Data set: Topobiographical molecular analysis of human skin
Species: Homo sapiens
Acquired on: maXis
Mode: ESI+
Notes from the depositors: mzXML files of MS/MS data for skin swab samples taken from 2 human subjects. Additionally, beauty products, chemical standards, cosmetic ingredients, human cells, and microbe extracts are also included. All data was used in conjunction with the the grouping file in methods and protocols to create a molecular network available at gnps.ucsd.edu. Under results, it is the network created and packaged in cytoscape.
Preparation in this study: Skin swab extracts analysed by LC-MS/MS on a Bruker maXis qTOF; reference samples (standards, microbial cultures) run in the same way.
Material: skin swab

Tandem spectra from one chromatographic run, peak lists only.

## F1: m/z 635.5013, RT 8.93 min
m/e;intensity
115.1135;16
116.1153;18
117.0884;36
173.1532;61
233.1725;24
243.1776;19
328.2513;16
356.7779;23
430.3240;16
458.3193;16
492.2565;15
554.4026;17
567.8766;15
597.9532;25
598.4594;77
598.9487;19
600.9326;25
602.4474;18
611.9171;16
617.5712;16
626.9757;100
627.4791;22
627.9664;25
630.6986;18
633.4769;16
633.9733;17

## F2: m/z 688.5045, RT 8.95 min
m/e;intensity
99.0772;4
115.0764;5
117.0898;5
157.1222;11
175.1294;3
215.1629;4
234.1812;3
353.2191;3
411.2696;3
487.3300;3
611.4219;8
611.9257;5
621.4138;3
676.9960;4
677.5037;15
678.5104;3
679.4734;5
679.9832;5
685.4369;3
685.5136;100
686.0139;74
686.4365;5
686.5170;46

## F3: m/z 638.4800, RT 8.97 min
m/e;intensity
115.1107;5
117.0894;7
173.1526;13
174.1529;3
175.1312;2
231.1954;5
233.1730;4
269.7173;5
289.2343;3
298.7389;4
485.3459;2
611.4216;3
626.9740;14
627.4734;11
627.9813;6
628.4774;4
629.4518;4
629.9501;4
635.4883;100
635.9894;94
636.4891;39

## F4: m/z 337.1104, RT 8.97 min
m/e;intensity
133.0895;100
173.0982;67
192.9461;87
254.8696;63
335.1811;43

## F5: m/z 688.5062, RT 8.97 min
m/e;intensity
99.0805;4
115.0773;6
117.0911;5
157.1217;13
158.1234;6
177.1151;4
206.1498;4
215.1621;12
233.1708;6
262.2157;5
353.2327;5
487.3150;4
604.4347;5
611.4277;8
611.9159;9
621.4120;4
676.9979;8
677.9985;6
678.5020;5
679.4720;6
685.4465;8
685.5124;91
686.0154;100
686.1864;5
686.2853;5
686.4014;4
686.4568;5
686.5178;36

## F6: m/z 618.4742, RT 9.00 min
m/e;intensity
115.0743;13
115.1108;32
116.0853;17
117.0896;29
133.0850;14
157.1180;19
173.1529;100
174.1550;16
175.1322;45
203.1625;15
231.1969;43
232.1956;22
233.1746;56
289.2366;30
291.2148;43
292.2175;15
309.2315;15
349.2587;33
350.2587;12
407.3051;33
465.3429;18
541.3981;10
608.4246;11
608.9084;16
609.4239;12
611.9711;16
612.4713;21
616.9319;65

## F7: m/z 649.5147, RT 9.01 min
m/e;intensity
117.0903;18
173.1526;11
192.1544;6
231.1950;12
241.1880;6
289.2367;9
301.2185;6
309.2001;9
337.1071;12
522.4087;9
611.9313;9
627.4692;19
637.4365;11
638.4373;8
640.9955;20
641.4889;11
641.9974;11
645.9539;76
646.4575;100
646.5620;7
646.9595;35
647.4514;29
647.9436;8

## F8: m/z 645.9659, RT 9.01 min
m/e;intensity
115.1106;26
173.1538;71
231.1952;28
289.2334;33
309.2126;23
313.2581;22
365.1423;25
597.3245;22
609.4389;22
611.4211;38
626.9779;36
637.4393;50
637.9338;40
638.4352;33
640.8484;22
640.8900;22
640.9966;29
641.4951;62
641.9445;53
642.4438;100
642.6198;21
643.4574;54
643.4949;34
643.9808;21

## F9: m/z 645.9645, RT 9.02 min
m/e;intensity
115.1103;35
173.1544;28
231.1952;11
251.1617;15
338.2228;17
396.2758;14
559.3624;12
575.3631;11
611.4062;12
627.0240;10
637.3788;11
637.4415;36
637.9412;34
638.4436;16
640.9897;27
641.4976;20
641.9504;39
642.4504;100
642.9525;28
643.0062;18
643.4531;28
643.4874;14
643.9701;13
644.4581;15

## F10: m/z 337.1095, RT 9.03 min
m/e;intensity
113.1333;87
319.8837;100

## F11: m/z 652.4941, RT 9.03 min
m/e;intensity
115.1111;4
173.1526;7
175.1326;3
231.1966;3
233.1731;3
270.2204;3
298.7359;3
611.4225;3
626.9731;6
627.4830;3
627.9810;4
640.9930;9
641.4965;4
641.9865;3
642.4979;2
648.4294;4
648.9336;16
649.2146;2
649.4331;16
649.5038;91
649.9329;9
650.0065;100
650.4378;4
650.5068;44

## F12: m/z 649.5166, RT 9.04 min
m/e;intensity
115.0738;6
115.1125;20
117.0911;13
159.1420;4
173.1543;22
231.1941;8
309.2145;5
312.7640;5
347.2812;5
348.2827;6
367.2531;5
367.7542;4
387.2708;4
627.4891;9
637.4374;6
637.9407;12
638.4385;12
640.9877;20
641.4913;14
641.9940;8
645.9533;73
646.4531;100
646.9545;84
647.4548;31
647.6118;4
647.9423;14

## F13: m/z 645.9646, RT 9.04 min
m/e;intensity
115.1121;78
117.0908;35
173.1511;56
231.1931;31
280.1837;13
396.7733;16
611.4255;15
626.9713;17
627.4710;14
635.4224;14
637.4411;63
637.9348;54
638.4376;29
639.9442;13
640.9838;60
641.9498;85
642.4487;100
642.9515;50
643.2889;14

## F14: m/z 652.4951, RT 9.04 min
m/e;intensity
115.1093;6
117.0906;3
173.1546;10
175.1342;2
231.1933;4
626.9798;6
627.4763;6
640.9910;8
641.4905;4
641.9956;4
648.4365;3
648.9320;21
649.4316;12
649.5040;100
649.9377;5
650.0065;85
650.5068;36

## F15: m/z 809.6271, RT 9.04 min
m/e;intensity
115.1104;28
117.0925;45
137.1104;16
173.1500;44
175.1295;16
177.1447;17
201.1255;15
214.1649;16
231.1930;44
233.1758;24
234.1766;15
241.1881;15
255.1593;14
289.2346;25
291.2136;23
321.2862;14
429.2729;15
438.3497;17
534.4145;18
621.4346;21
640.4441;68
640.9524;100
641.4390;36
641.9727;15
720.9153;17
801.0859;20
803.0965;18
806.0536;18

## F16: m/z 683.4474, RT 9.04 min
m/e;intensity
155.1039;8
243.0659;7
315.1295;9
358.9912;7
366.3058;7
398.7122;8
425.2291;7
445.2910;8
459.7377;7
511.2899;7
532.3437;7
543.3125;8
562.3373;8
618.9206;8
626.8796;7
626.9897;12
634.5038;7
640.4432;100
640.9460;67
641.4437;50
641.9508;16
642.4517;7
656.4319;8
657.9194;18
658.4204;17
658.9156;13
680.5001;16
681.5107;12

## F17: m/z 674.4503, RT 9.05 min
m/e;intensity
117.0900;11
132.0663;7
249.1133;7
311.0978;7
316.1361;7
334.7445;8
540.2767;8
611.4302;7
626.9493;8
640.4454;100
640.5831;8
640.9465;90
641.0339;13
641.4441;48
641.9472;29
648.9836;7
650.4330;7
653.4492;8
654.9357;17
655.4319;11
655.9329;13
663.4836;11
665.4615;8
666.4518;8
671.4357;10
671.4973;46
672.0065;26
672.5009;10

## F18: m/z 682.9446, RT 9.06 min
m/e;intensity
117.0943;7
137.0499;7
178.0827;6
221.0776;7
258.0793;7
294.2240;6
331.2298;6
381.1682;7
611.4326;6
627.8708;6
629.5585;8
640.3166;7
640.4422;100
640.5229;6
640.9430;96
641.4483;34
641.9490;14
642.4504;11
648.9209;8
653.4435;8
654.9366;8
657.4129;15
657.9090;11
658.9011;14
659.2960;7
667.5508;6
679.9679;9
681.0161;10

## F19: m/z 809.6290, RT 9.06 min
m/e;intensity
101.0966;16
115.1153;18
116.1153;20
117.0909;19
173.1532;22
177.0892;15
214.1504;17
227.2031;14
233.1732;21
265.1441;15
272.1992;13
289.2526;13
291.2273;18
307.2491;13
349.2566;24
386.3091;13
447.2844;13
564.3714;14
577.4443;14
639.4363;13
640.4427;100
640.9434;65
641.4506;58
641.9569;25
678.9618;13
682.9296;19
776.8085;13
806.3531;28

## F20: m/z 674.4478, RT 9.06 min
m/e;intensity
115.0722;5
202.1107;5
231.1949;5
233.1846;5
243.1714;6
275.2187;5
289.1613;5
311.3034;6
357.2794;5
384.3227;5
493.2849;6
624.9400;5
627.0491;7
627.4711;8
640.4440;100
640.9464;87
641.4478;48
641.6958;5
641.9471;10
654.9343;20
655.4272;11
655.9321;13
665.4720;6
665.9645;5
671.4960;15
671.9952;23
672.9038;6
674.4393;8

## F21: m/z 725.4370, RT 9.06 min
m/e;intensity
129.0902;5
227.1911;5
242.9265;4
260.0826;5
484.2699;5
570.8607;4
599.3673;4
639.1650;5
639.9077;6
640.2693;6
640.3807;6
640.4445;100
640.9454;84
641.1135;5
641.4444;43
641.9542;17
642.4529;18
645.9788;4
646.4488;4
651.9358;5
655.9412;5
657.9184;4
675.4177;4
677.4213;6
682.9329;7
683.9286;4
721.8807;9
722.9401;5

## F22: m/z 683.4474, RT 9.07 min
m/e;intensity
108.9746;6
205.0353;6
232.1171;7
573.3477;5
627.6068;6
628.3989;7
630.4540;6
636.9553;5
640.4449;100
640.9457;70
641.4453;38
641.5598;5
641.9447;10
642.4435;8
648.4232;9
648.9348;9
651.9247;6
655.9361;7
656.9282;8
657.4180;17
658.4118;11
658.9155;16
659.9164;9
679.9080;6
680.4073;7
680.5002;10
680.9850;8
681.4918;6

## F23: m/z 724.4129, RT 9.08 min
m/e;intensity
286.2779;3
396.2231;3
417.2722;3
574.4098;3
633.6679;3
638.9860;3
639.4465;3
640.4443;100
640.6285;3
640.9445;54
641.3483;4
641.4485;24
641.9424;10
642.4511;3
642.9504;5
649.4346;3
649.9465;3
657.4092;5
674.4257;4
675.4301;3
682.9356;7
683.4412;3
683.9417;4
685.4528;3
693.9426;4
721.4849;4
722.4067;4
722.5363;4

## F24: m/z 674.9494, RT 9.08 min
m/e;intensity
117.0882;5
147.9630;5
173.0800;5
173.1547;8
174.1593;5
189.0036;5
195.1424;5
202.1022;9
203.0858;6
217.0345;5
257.0614;6
356.7759;5
619.9383;5
628.0103;6
640.4438;97
640.9479;100
641.4500;48
641.9468;16
654.8163;6
654.9360;11
655.4407;17
655.9437;11
657.4136;5
657.9336;5
671.4241;14
671.5080;12
672.0064;11
674.9401;8

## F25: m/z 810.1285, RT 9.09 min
m/e;intensity
115.1109;9
117.0893;9
173.1535;12
211.0949;4
232.1862;5
291.2104;7
551.5416;4
639.4869;4
640.4429;30
640.9453;29
641.4492;9
641.9414;5
648.4371;6
648.9586;5
652.9406;4
664.8774;4
719.3951;4
725.4192;7
725.9199;5
726.4138;4
769.8369;4
772.9623;4
780.3924;4
801.6188;4
802.1002;7
804.6266;5
806.9122;6
810.1177;100

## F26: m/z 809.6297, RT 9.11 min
m/e;intensity
115.1104;34
117.0918;46
173.1542;77
175.1290;14
231.1902;38
289.2397;14
291.2253;19
347.2792;18
356.7812;16
430.2913;18
539.4119;17
562.2388;14
640.4458;100
640.7346;21
640.9474;80
641.4419;59
641.9398;17
651.4480;14
657.4157;17
682.9302;16
683.4396;21
683.9445;14
725.4357;32
775.5571;14
801.6012;23
802.0948;18
802.2994;22
802.6098;18

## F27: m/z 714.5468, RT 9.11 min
m/e;intensity
105.0303;8
157.1210;15
233.1726;22
234.1768;12
291.2133;11
527.3558;8
635.4936;12
636.9958;8
637.9641;22
638.4698;9
639.8542;8
640.4445;100
640.9462;87
641.0416;9
641.4487;31
641.6190;9
641.9424;19
648.9487;11
658.8931;8
673.4096;11
675.4189;8
707.0289;11
710.9084;11
711.4099;8
711.9196;12
711.9956;19
712.1030;8
712.4251;13

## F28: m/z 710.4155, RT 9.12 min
m/e;intensity
115.0751;12
146.0779;5
157.1196;6
173.1576;7
175.1342;8
206.1358;6
211.0949;6
215.1583;7
225.1461;6
235.1623;6
267.2299;6
273.2130;12
289.1986;6
293.2054;6
349.7585;6
355.2344;6
438.3168;6
640.4457;100
640.9460;69
641.4468;49
641.9437;10
642.4441;9
668.5070;6
674.4337;9
687.8966;6
707.8173;6
708.0342;6
708.5066;8

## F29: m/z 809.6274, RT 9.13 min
m/e;intensity
101.0947;2
115.1115;4
117.0914;4
118.0904;2
157.1273;2
173.1519;10
175.1322;2
231.1947;7
233.1718;3
234.1792;2
291.2104;2
311.2138;2
327.7618;2
387.2774;2
640.4419;10
640.9479;8
641.4492;6
648.9409;2
724.9169;2
725.4108;2
794.5748;2
801.1015;2
801.5984;3
802.1135;2
803.5864;2
807.3775;2
809.6162;100

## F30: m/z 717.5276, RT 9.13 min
m/e;intensity
115.0751;8
157.1221;21
206.1358;7
215.1672;13
233.1776;13
262.1935;8
273.2073;11
293.1952;7
570.3433;8
583.7538;8
599.8690;8
635.9907;15
637.9656;16
638.4779;13
639.4661;12
640.4433;100
640.6088;8
640.9456;37
641.4500;48
685.9218;8
692.4197;10
706.0214;11
708.5175;8
714.5370;98
714.6465;11
715.0382;86
715.5385;73
717.5168;78

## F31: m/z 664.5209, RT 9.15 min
m/e;intensity
115.0736;34
115.1132;100
116.1143;24
117.0903;37
131.0710;24
141.1086;23
173.1540;94
174.1558;36
233.1770;53
269.7220;38
290.7221;22
291.2104;32
299.2449;22
301.7263;24
327.7563;22
330.2393;22
590.2374;23
629.4698;35
629.9734;24
645.9589;27
655.9996;96
656.5012;88
656.6495;27
656.9991;40
658.4822;33
661.4677;28
661.9564;24
662.5039;37

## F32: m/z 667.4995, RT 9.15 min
m/e;intensity
115.1102;10
117.0903;7
173.1527;21
174.1613;5
175.1329;4
199.1701;7
200.1794;4
231.1968;7
233.1695;6
243.1734;5
298.7395;9
327.7673;6
347.2829;4
429.2972;5
627.4820;5
629.4575;7
640.4439;28
640.9443;15
641.4341;5
655.9930;20
656.4982;17
656.9936;10
660.3331;5
664.0273;5
664.5090;88
665.0115;100
665.4033;4
665.5115;45

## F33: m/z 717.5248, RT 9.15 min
m/e;intensity
115.0739;9
117.0907;12
157.1214;13
215.1643;10
233.1747;10
264.1804;9
276.7018;5
291.2227;9
371.2483;10
635.9798;8
637.9565;15
639.4368;11
640.4459;24
640.9470;40
641.4453;7
669.4480;5
677.4089;5
705.8828;5
706.0235;21
706.5198;7
707.0249;12
714.5354;89
714.7316;5
715.0361;100
715.5392;50
715.9791;7
717.5161;60

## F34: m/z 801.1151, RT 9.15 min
m/e;intensity
115.1100;33
173.1523;100
174.1509;28
175.1281;25
176.1355;17
228.2083;18
231.1949;82
233.1740;35
241.2068;17
252.1887;17
269.7188;17
289.2325;25
298.7359;31
347.2793;34
385.8076;20
465.3437;27
496.3810;17
563.8995;17
566.3146;20
637.9747;27
640.4479;96
640.9404;64
641.9586;22
642.4436;19
719.3687;20
798.1544;21
798.6140;22
799.5915;22

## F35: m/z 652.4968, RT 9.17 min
m/e;intensity
115.1106;49
117.0901;37
173.1532;100
174.1533;24
214.1554;29
231.1950;76
232.1980;16
233.1758;53
234.1798;16
249.2086;27
269.7201;26
289.2367;57
291.2166;15
311.2171;14
328.7594;17
347.2755;16
405.3169;23
424.3195;15
463.3608;18
619.4253;14
641.4868;23
648.9326;60
649.4289;59
649.5077;26
649.5644;15
649.9275;34
650.0103;30
650.5157;21

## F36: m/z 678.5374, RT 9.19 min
m/e;intensity
99.0560;16
115.1114;19
118.0912;14
173.1507;19
231.1862;14
249.0693;15
251.1571;17
284.2731;17
348.2837;14
365.1386;26
366.1469;15
403.2413;15
405.3214;23
551.3374;20
565.8789;16
625.8994;15
640.4453;20
640.9406;75
641.4417;15
641.9460;27
656.0131;16
663.3707;16
663.4402;18
666.4518;15
674.9739;100
675.4750;90
675.9789;81
676.4787;35

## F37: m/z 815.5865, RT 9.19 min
m/e;intensity
115.1111;4
173.1527;7
174.1561;2
231.1939;4
429.2816;2
811.6163;5
812.0934;51
812.5938;100
813.0963;53
813.5966;22
815.5753;25

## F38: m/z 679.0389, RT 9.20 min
m/e;intensity
95.0877;10
115.1122;18
147.0479;10
173.1533;31
200.1709;9
217.1772;9
233.1695;13
271.2195;11
289.2400;13
365.1298;18
495.2697;11
654.9184;9
663.4447;17
666.9645;22
670.0093;20
670.5404;9
671.0000;11
674.9644;24
675.4770;100
675.9804;56
676.4744;52
676.9660;16
677.4526;90

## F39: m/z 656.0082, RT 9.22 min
m/e;intensity
115.1115;35
117.0907;20
173.1533;100
174.1565;11
175.1311;14
214.1547;8
231.1945;45
232.1956;7
233.1733;27
241.1994;12
243.1760;11
269.7193;50
270.2206;13
270.7198;6
272.1973;14
289.2379;17
291.2162;9
298.7399;44
299.2437;14
301.2188;10
327.7601;24
328.2622;11
330.2373;11
347.2791;13
356.7821;24
357.2816;9
385.8019;7
405.3226;7

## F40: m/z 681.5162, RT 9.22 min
m/e;intensity
115.1120;3
117.0913;7
173.1544;8
231.1953;4
233.1729;2
243.1747;3
255.2322;3
289.2325;3
386.3016;2
640.4522;3
640.9459;3
656.0037;4
656.5067;4
656.9863;3
670.0178;4
670.5138;10
677.4503;9
677.9540;25
678.0553;3
678.4506;14
678.5267;97
678.6604;2
678.9559;10
679.0283;100
679.1513;3
679.3788;3
679.4583;3
679.5284;43

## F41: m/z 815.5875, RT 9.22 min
m/e;intensity
115.1108;4
117.0901;2
173.1532;6
231.1933;3
804.5823;2
811.1172;2
811.6219;6
812.0933;62
812.5961;100
813.0968;52
813.5984;19
815.5753;27

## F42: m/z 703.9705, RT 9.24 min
m/e;intensity
117.0911;8
131.0744;7
144.0951;7
173.1533;10
174.0703;7
174.1516;6
227.1992;21
249.0619;8
283.2599;6
357.7758;6
405.1857;6
475.7762;6
655.9951;7
669.4640;88
669.9668;100
670.1788;9
670.4653;49
670.9668;8
671.3425;8
671.4647;9
684.9498;10
692.4998;10
700.4512;8
700.5149;15
701.0223;22
701.5275;17
702.4272;6
703.9793;29

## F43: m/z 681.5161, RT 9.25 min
m/e;intensity
115.1111;4
117.0904;6
173.1527;8
655.9997;5
656.5018;2
670.0152;3
670.5150;3
677.4494;8
677.9523;15
678.4519;12
678.5262;100
678.9534;5
679.0275;82
679.5297;43
679.9619;3

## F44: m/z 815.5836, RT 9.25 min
m/e;intensity
115.1111;2
117.0891;2
173.1526;6
231.1948;4
289.2347;2
669.4637;3
669.9630;5
670.9605;2
811.6226;3
812.0936;59
812.5939;100
813.0955;51
813.5955;29
815.5728;26

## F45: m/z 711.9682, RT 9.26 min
m/e;intensity
111.0517;6
194.0222;6
227.2004;12
233.1181;6
255.2321;5
260.0700;5
356.7839;5
373.1569;5
389.2497;5
415.2587;5
439.2957;5
632.3981;6
640.9664;5
652.4489;5
668.4559;5
669.4661;98
669.8394;6
669.9693;100
670.4693;52
670.9690;9
686.4366;7
686.9447;11
687.4335;13
687.9344;6
708.5715;13
709.5247;29
709.5687;12
710.0227;12

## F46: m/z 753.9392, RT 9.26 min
m/e;intensity
131.1063;2
173.1587;2
266.2786;2
283.2654;2
509.4581;3
640.9339;3
668.4765;2
669.2134;2
669.4665;100
669.5519;4
669.8729;2
669.9645;71
670.1462;3
670.4666;42
670.8169;3
670.9679;14
671.4605;6
671.7137;3
681.4530;4
687.3860;3
687.4486;3
703.0863;3
712.4506;3
728.9458;3
731.4174;2
737.5272;3
750.4149;3
751.5789;3

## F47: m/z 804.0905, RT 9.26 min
m/e;intensity
115.0765;8
115.1112;25
116.1145;8
117.0921;15
173.1529;62
175.1327;18
231.1948;61
233.1727;13
234.1735;9
269.7172;9
270.2180;11
289.2324;15
291.2149;8
298.7386;31
328.2651;10
347.2801;9
368.2624;9
423.3248;15
540.4189;8
668.4514;8
669.4642;18
669.9693;35
670.4621;18
670.9818;8
801.1022;73
801.6033;100
802.1051;57
804.0786;34

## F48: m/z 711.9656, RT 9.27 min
m/e;intensity
286.8168;4
329.2323;4
382.7151;5
425.1888;5
451.2986;5
559.6448;5
627.3686;5
669.4651;100
669.9658;89
670.4664;32
670.9716;10
671.4664;6
677.4496;9
678.4487;6
683.9528;5
684.9525;6
685.4591;6
685.9510;9
686.4379;5
687.4324;6
687.9296;8
696.9531;5
697.4465;4
708.4316;4
708.5617;5
708.9917;5
709.5159;9
710.0381;5

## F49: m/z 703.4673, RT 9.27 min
m/e;intensity
117.0912;6
231.1190;6
262.2002;6
272.2094;7
290.7291;6
295.2655;6
308.2016;6
648.4125;6
656.4899;8
656.9863;6
658.9600;6
669.4650;100
669.9673;82
670.4702;57
670.9709;26
671.4664;8
683.9515;21
684.4481;7
684.8501;6
692.5040;8
699.9471;8
700.0532;7
700.5164;33
700.6776;6
701.0224;11
701.4473;8
701.5324;12
703.4580;17

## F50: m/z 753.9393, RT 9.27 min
m/e;intensity
357.2272;2
654.9343;2
667.4815;2
668.2575;2
668.4252;4
668.6257;2
668.8983;2
668.9933;3
669.4666;100
669.7306;2
669.9012;3
669.9691;87
670.4683;37
670.9703;13
671.4713;4
677.4560;3
678.4533;2
686.4282;3
686.9321;2
687.9441;4
703.9598;2
711.9629;3
712.4803;3
728.9210;3
735.4016;2
750.9036;3
751.6093;4
752.4275;2

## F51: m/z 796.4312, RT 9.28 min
m/e;intensity
115.1148;12
173.1541;24
175.1344;12
231.1983;16
232.2083;8
289.2372;10
290.2377;14
298.7310;8
299.2417;13
308.2400;8
327.7567;12
597.9428;8
667.9884;8
668.9753;10
669.4650;100
669.9639;59
670.4685;33
670.9811;10
677.5129;8
687.9337;12
710.6824;9
711.9506;28
712.4543;19
712.9587;17
713.4629;10
793.9019;10
794.1048;12
794.5897;11
